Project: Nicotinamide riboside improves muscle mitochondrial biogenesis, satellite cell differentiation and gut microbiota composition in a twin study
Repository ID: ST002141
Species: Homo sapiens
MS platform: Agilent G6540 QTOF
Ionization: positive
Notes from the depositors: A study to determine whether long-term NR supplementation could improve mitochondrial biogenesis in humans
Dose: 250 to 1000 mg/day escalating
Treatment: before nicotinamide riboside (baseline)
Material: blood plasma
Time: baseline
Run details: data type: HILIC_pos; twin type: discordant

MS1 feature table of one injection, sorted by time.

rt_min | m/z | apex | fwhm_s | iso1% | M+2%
4.64 | 385.348 | 4.1e2 | 4 | - | -
4.64 | 383.385 | 4.0e2 | 6 | - | -
4.64 | 126.110 | 4.0e2 | 6 | - | -
4.65 | 241.156 | 7.5e2 | 9 | - | -
4.65 | 197.128 | 6.3e2 | 7 | - | -
4.65 | 347.314 | 3.8e2 | 9 | - | -
4.66 | 105.954 | 1.1e3 | 8 | - | -
4.66 | 311.315 | 6.6e2 | 14 | - | -
4.66 | 174.123 | 5.6e2 | 6 | - | -
4.66 | 223.155 | 4.7e2 | 4 | - | -
4.66 | 409.371 | 4.4e2 | 2 | - | -
4.66 | 174.198 | 4.2e2 | 3 | - | -
4.67 | 192.138 | 2.1e3 | 54 | - | -
4.67 | 80.947 | 1.0e3 | 4 | - | -
4.67 | 59.060 | 6.3e2 | 5 | - | -
4.67 | 168.120 | 4.4e2 | 4 | - | -
4.69 | 173.078 | 1.3e3 | 3 | - | -
4.71 | 443.334 | 1.2e3 | 10 | - | -
4.71 | 1212.765 | 1.2e3 | 10 | - | -
4.71 | 1484.718 | 1.1e3 | 9 | - | -
4.71 | 385.294 | 7.3e2 | 8 | - | -
4.71 | 369.297 | 6.6e2 | 9 | - | -
4.71 | 1383.237 | 6.3e2 | 9 | - | -
4.71 | 160.037 | 6.0e2 | 7 | - | -
4.71 | 1485.216 | 5.7e2 | 9 | - | -
4.71 | 1281.260 | 4.8e2 | 2 | - | -
4.71 | 1553.216 | 4.3e2 | 7 | - | -
4.72 | 399.308 | 1.4e3 | 7 | - | -
4.72 | 635.879 | 1.0e3 | 7 | - | -
4.72 | 501.373 | 4.9e2 | 3 | - | -
4.72 | 941.313 | 4.2e2 | 5 | - | -
4.73 | 304.101 | 1.7e3 | 4 | - | -
4.73 | 872.832 | 9.8e2 | 10 | - | -
4.73 | 804.845 | 7.8e2 | 8 | - | -
4.73 | 1451.725 | 7.7e2 | 9 | - | -
4.73 | 473.343 | 6.6e2 | 6 | - | -
4.73 | 1044.805 | 3.9e2 | 10 | - | -
4.74 | 487.359 | 1.0e3 | 7 | 31 | -
4.74 | 457.349 | 9.8e2 | 9 | - | -
4.74 | 531.384 | 8.6e2 | 4 | - | -
4.74 | 636.881 | 7.1e2 | 5 | - | -
4.74 | 413.323 | 6.9e2 | 8 | - | -
4.74 | 575.414 | 4.3e2 | 7 | - | -
4.75 | 132.004 | 2.4e3 | 5 | - | -
4.75 | 150.076 | 5.8e2 | 5 | - | -
4.75 | 908.828 | 3.8e2 | 11 | - | -
4.76 | 54.923 | 5.3e2 | 7 | - | -
4.76 | 736.859 | 4.4e2 | 7 | - | -
4.76 | 1213.769 | 4.3e2 | 7 | - | -
4.77 | 140.068 | 1.7e3 | 12 | 19 | -
4.77 | 217.105 | 1.2e3 | 18 | - | -
4.77 | 1077.297 | 7.1e2 | 7 | - | -
4.77 | 1315.251 | 6.4e2 | 8 | 105 | -
4.77 | 1111.287 | 6.2e2 | 8 | 126 | -
4.77 | 907.325 | 4.3e2 | 8 | - | -
4.78 | 1586.698 | 2.2e3 | 9 | 42 | -
4.78 | 1348.743 | 9.2e2 | 10 | 35 | -
4.78 | 429.318 | 7.7e2 | 7 | - | -
4.78 | 1451.221 | 7.0e2 | 6 | - | -
4.79 | 1076.794 | 1.4e3 | 9 | 35 | -
4.79 | 940.818 | 1.2e3 | 9 | - | -
4.79 | 1416.729 | 1.1e3 | 9 | - | -
4.79 | 1552.705 | 7.3e2 | 9 | 82 | -
4.79 | 1281.255 | 6.6e2 | 6 | - | -
4.79 | 1247.261 | 6.4e2 | 7 | - | -
4.79 | 1145.284 | 6.3e2 | 5 | - | -
4.79 | 1349.240 | 6.3e2 | 7 | - | -
4.79 | 65.606 | 5.9e2 | 6 | - | -
4.79 | 1519.213 | 5.5e2 | 9 | 122 | -
4.79 | 1179.275 | 5.4e2 | 9 | 218 | -
4.79 | 975.312 | 4.9e2 | 7 | 187 | -
4.79 | 251.136 | 4.3e2 | 7 | - | -
4.80 | 1008.809 | 1.2e3 | 8 | - | -
4.80 | 1280.757 | 1.1e3 | 9 | 42 | -
4.80 | 355.282 | 9.5e2 | 8 | - | -
4.80 | 1587.206 | 5.2e2 | 6 | 180 | -
4.80 | 1009.306 | 5.0e2 | 8 | - | -
4.80 | 941.323 | 4.8e2 | 7 | - | -
4.80 | 1180.778 | 4.8e2 | 10 | - | -
4.80 | 1553.196 | 4.8e2 | 5 | - | -
4.80 | 1485.723 | 4.4e2 | 8 | - | -
4.81 | 1144.779 | 1.3e3 | 10 | 33 | -
4.81 | 1043.801 | 1.0e3 | 9 | - | -
4.81 | 215.125 | 7.1e2 | 3 | - | -
4.81 | 1213.272 | 6.8e2 | 7 | - | -
4.81 | 261.132 | 5.9e2 | 12 | - | -
4.82 | 1247.765 | 9.7e2 | 10 | 41 | -
4.82 | 360.323 | 5.1e2 | 4 | - | -
4.82 | 772.854 | 4.6e2 | 8 | - | -
4.82 | 201.109 | 3.8e2 | 6 | - | -
4.83 | 1236.734 | 6.0e2 | 6 | - | -
4.83 | 1508.683 | 5.9e2 | 4 | - | -
4.83 | 1356.737 | 4.7e2 | 4 | - | -
4.83 | 1207.757 | 4.6e2 | 4 | - | -
4.83 | 1440.687 | 4.0e2 | 6 | - | -
4.83 | 1309.737 | 3.8e2 | 4 | - | -
4.84 | 1168.746 | 7.9e2 | 10 | - | -
4.84 | 151.095 | 7.1e2 | 4 | - | -
4.84 | 1372.705 | 5.7e2 | 5 | - | -
4.84 | 948.815 | 5.4e2 | 5 | - | -
4.84 | 1304.722 | 5.4e2 | 5 | - | -
4.84 | 559.517 | 5.0e2 | 22 | - | -
4.84 | 336.310 | 4.5e2 | 4 | - | -
4.84 | 880.825 | 4.1e2 | 10 | - | -
4.85 | 173.079 | 1.9e3 | 21 | - | -
4.85 | 1100.756 | 7.0e2 | 10 | - | -
4.85 | 111.092 | 6.2e2 | 7 | - | -
4.85 | 513.417 | 6.0e2 | 11 | - | -
4.85 | 1152.777 | 4.7e2 | 6 | - | -
4.86 | 760.821 | 1.1e3 | 10 | - | -
4.86 | 540.888 | 9.7e2 | 10 | - | -
4.86 | 896.798 | 8.4e2 | 11 | - | -
4.86 | 255.097 | 7.2e2 | 3 | - | -
4.86 | 1032.771 | 6.4e2 | 10 | - | -
4.86 | 1084.787 | 5.3e2 | 7 | - | -
4.86 | 422.879 | 4.7e2 | 11 | - | -
4.86 | 414.268 | 3.9e2 | 7 | - | -
4.86 | 762.820 | 3.9e2 | 9 | - | -
4.87 | 608.876 | 1.4e3 | 10 | - | -
4.87 | 241.157 | 1.3e3 | 5 | - | -
4.87 | 540.446 | 1.1e3 | 7 | 33 | -
4.87 | 250.177 | 9.5e2 | 21 | - | -
4.87 | 527.436 | 7.6e2 | 23 | - | -
4.87 | 237.233 | 4.8e2 | 11 | - | -
4.87 | 1016.805 | 4.8e2 | 11 | - | -
4.87 | 409.372 | 4.4e2 | 15 | - | -
4.88 | 496.421 | 1.3e3 | 24 | - | -
4.88 | 624.848 | 1.1e3 | 11 | - | -
4.88 | 465.973 | 7.2e2 | 2 | - | -
4.88 | 230.158 | 6.2e2 | 10 | - | -
4.88 | 685.433 | 5.4e2 | 15 | - | -
4.88 | 308.295 | 5.3e2 | 8 | - | -
4.88 | 208.131 | 5.0e2 | 6 | - | -
4.88 | 266.222 | 4.9e2 | 9 | - | -
4.88 | 295.211 | 4.6e2 | 3 | - | -
4.88 | 737.918 | 4.1e2 | 2 | - | -
4.89 | 133.032 | 1.4e3 | 2 | - | -
4.89 | 329.996 | 1.3e3 | 3 | - | -
4.89 | 194.022 | 1.3e3 | 3 | - | -
4.89 | 644.496 | 7.8e2 | 3 | - | -
4.89 | 873.894 | 7.0e2 | 2 | - | -
4.89 | 210.160 | 6.8e2 | 15 | - | -
4.89 | 228.194 | 6.4e2 | 8 | - | -
4.89 | 805.907 | 5.9e2 | 2 | - | -
4.89 | 199.132 | 4.0e2 | 8 | - | -
4.89 | 262.011 | 3.9e2 | 4 | - | -
4.90 | 146.980 | 2.3e3 | 15 | - | -
4.90 | 199.129 | 6.6e2 | 9 | - | -
4.90 | 397.986 | 6.1e2 | 4 | - | -
4.90 | 152.054 | 4.5e2 | 3 | - | -
4.91 | 570.457 | 1.5e3 | 27 | - | -
4.91 | 360.325 | 8.1e2 | 16 | - | -
4.91 | 425.367 | 4.6e2 | 9 | - | -
4.92 | 488.872 | 1.1e3 | 12 | - | -
4.92 | 472.902 | 5.4e2 | 7 | - | -
4.92 | 694.834 | 5.1e2 | 10 | - | -
4.92 | 144.102 | 4.8e2 | 6 | - | -
4.92 | 316.321 | 4.2e2 | 20 | - | -
4.92 | 136.112 | 3.9e2 | 8 | - | -
4.92 | 682.805 | 3.9e2 | 7 | - | -
4.93 | 556.859 | 1.2e3 | 12 | - | -
4.93 | 284.908 | 5.6e2 | 9 | - | -
4.93 | 615.487 | 4.5e2 | 29 | - | -
4.93 | 203.065 | 4.1e2 | 8 | - | -
4.93 | 311.314 | 3.9e2 | 11 | - | -
4.94 | 103.955 | 1.8e3 | 13 | - | -
4.94 | 692.836 | 9.9e2 | 12 | - | -
4.94 | 227.173 | 7.8e2 | 12 | - | -
4.94 | 242.222 | 4.9e2 | 9 | - | -
4.94 | 628.499 | 4.5e2 | 25 | - | -
4.94 | 251.184 | 4.4e2 | 4 | - | -
4.95 | 105.953 | 9.1e2 | 13 | - | -
4.95 | 828.809 | 8.1e2 | 10 | - | -
4.95 | 478.844 | 6.5e2 | 6 | - | -
4.95 | 125.032 | 6.2e2 | 10 | - | -
4.95 | 964.784 | 5.8e2 | 12 | - | -
4.95 | 679.511 | 4.5e2 | 22 | - | -
4.95 | 90.935 | 4.1e2 | 13 | - | -
4.95 | 242.924 | 4.0e2 | 7 | - | -
4.96 | 571.460 | 6.3e2 | 26 | - | -
4.96 | 490.871 | 5.7e2 | 8 | - | -
4.96 | 702.533 | 3.8e2 | 16 | - | -
4.98 | 420.884 | 1.2e3 | 10 | - | -
4.98 | 395.355 | 8.7e2 | 13 | - | -
4.98 | 251.181 | 5.6e2 | 5 | - | -
4.98 | 537.535 | 4.8e2 | 8 | - | -
4.98 | 410.857 | 4.6e2 | 6 | - | -
4.99 | 216.923 | 2.1e3 | 10 | - | -
4.99 | 406.329 | 7.6e2 | 15 | - | -
4.99 | 182.080 | 6.3e2 | 3 | - | -
4.99 | 312.325 | 5.1e2 | 16 | - | -
4.99 | 363.310 | 4.6e2 | 26 | - | -
4.99 | 59.060 | 4.4e2 | 9 | - | -
4.99 | 144.064 | 4.1e2 | 6 | - | -
4.99 | 425.363 | 4.0e2 | 4 | - | -
4.99 | 688.518 | 3.8e2 | 5 | - | -
5.00 | 160.098 | 2.0e3 | 3 | - | -
5.00 | 352.898 | 1.3e3 | 7 | - | -
5.00 | 413.267 | 1.1e3 | 20 | 27 | -
5.00 | 336.312 | 8.2e2 | 10 | - | -
